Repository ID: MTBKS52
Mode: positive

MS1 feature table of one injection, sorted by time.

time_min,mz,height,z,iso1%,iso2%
17.98,185.956,4.5e1,-,-,-
17.98,455.760,2.8e1,-,-,-
17.98,134.471,2.4e1,-,-,-
17.98,502.738,2.4e1,-,-,-
17.98,576.660,1.8e1,-,-,-
17.98,412.748,1.4e1,-,-,-
17.99,386.821,4.8e1,-,-,-
17.99,144.980,3.8e1,-,-,-
17.99,387.811,3.1e1,-,-,-
17.99,133.968,2.5e1,-,-,-
18.00,334.869,6.8e1,-,-,-
18.00,503.738,2.1e1,-,-,-
18.00,131.962,2.0e1,-,-,-
18.00,232.948,1.6e1,-,-,-
18.00,579.628,1.4e1,-,-,-
18.01,350.855,2.9e1,-,-,-
18.01,351.852,1.5e1,-,-,-
18.02,385.819,7.2e1,-,-,-
18.02,310.841,6.3e1,-,-,-
18.02,293.838,4.6e1,-,-,-
18.02,249.379,2.4e1,-,-,-
18.03,236.941,4.0e1,-,-,-
18.03,185.960,4.0e1,-,-,-
18.03,110.514,2.4e1,-,-,-
18.03,125.467,2.4e1,-,-,-
18.03,503.747,2.2e1,-,-,-
18.03,131.926,1.6e1,-,-,-
18.04,607.643,1.7e1,-,-,-
18.04,103.949,1.3e1,-,-,-
18.05,155.986,2.0e1,-,-,-
18.05,334.864,8.2e1,-,-,-
18.05,305.867,4.7e1,-,-,-
18.05,223.907,3.2e1,-,-,-
18.05,152.996,1.6e1,-,-,-
18.06,142.959,6.9e1,-,-,-
18.07,142.964,7.8e1,-,-,-
18.07,131.968,2.3e1,-,-,-
18.07,466.709,1.6e1,-,-,-
18.07,174.446,1.3e1,-,-,-
18.08,293.844,5.6e1,-,-,-
18.08,112.956,4.2e1,-,-,-
18.08,410.759,2.9e1,-,-,-
18.09,195.911,1.6e1,-,-,-
18.10,414.739,5.7e1,-,-,-
18.11,159.964,7.2e1,-,-,-
18.11,241.880,2.4e1,-,-,-
18.11,169.972,2.2e1,-,-,-
18.11,133.971,1.9e1,-,-,-
18.12,410.768,2.6e1,-,-,-
18.12,112.013,1.8e1,-,-,-
18.12,332.856,1.6e1,-,-,-
18.13,363.784,3.1e1,-,-,-
18.13,140.955,2.2e1,-,-,-
18.14,115.961,4.7e1,-,-,-
18.14,117.932,3.0e1,-,-,-
18.15,287.883,5.4e1,-,-,-
18.16,263.864,3.3e1,-,-,-
18.16,244.866,1.8e1,-,-,-
18.16,350.857,1.5e1,-,-,-
18.16,414.742,3.8e1,-,-,-
18.16,171.991,2.3e1,-,-,-
18.16,140.951,2.0e1,-,-,-
18.17,139.961,6.1e1,-,-,-
18.17,241.877,1.7e1,-,-,-
18.20,415.744,2.1e1,-,-,-
18.21,145.930,4.5e1,-,-,-
18.21,293.840,3.9e1,-,-,-
18.21,410.752,1.9e1,-,-,-
18.21,260.869,1.4e1,-,-,-
18.23,115.964,2.7e1,-,-,-
18.27,184.975,1.9e1,-,-,-
18.27,246.856,6.4e1,-,-,-
18.27,414.735,3.6e1,-,-,-
18.29,154.981,3.4e1,-,-,-
18.31,143.957,4.2e1,-,-,-
18.31,336.854,1.5e1,-,-,-
18.34,145.926,4.7e1,-,-,-
18.34,293.841,2.6e1,-,-,-
18.36,263.857,2.3e1,-,-,-
18.36,100.507,1.4e1,-,-,-
18.38,182.974,4.4e1,-,-,-
18.38,100.931,1.8e1,-,-,-
18.39,112.953,1.8e1,-,-,-
18.40,140.994,1.3e1,-,-,-
18.41,310.845,2.1e1,-,-,-
18.42,338.835,2.4e1,-,-,-
18.44,115.967,1.6e1,-,-,-
18.45,145.929,4.7e1,-,-,-
18.45,236.937,1.4e1,-,-,-
18.47,193.918,3.8e1,-,-,-
18.48,135.948,1.6e1,-,-,-
18.49,111.970,1.8e1,-,-,-
18.51,143.958,3.2e1,-,-,-
18.52,100.929,1.6e1,-,-,-
18.53,139.959,4.4e1,-,-,-
18.54,118.941,3.1e1,-,-,-
18.54,135.941,1.7e1,-,-,-
18.55,146.933,1.8e1,-,-,-
18.57,186.954,3.7e1,-,-,-
18.57,159.961,2.9e1,-,-,-
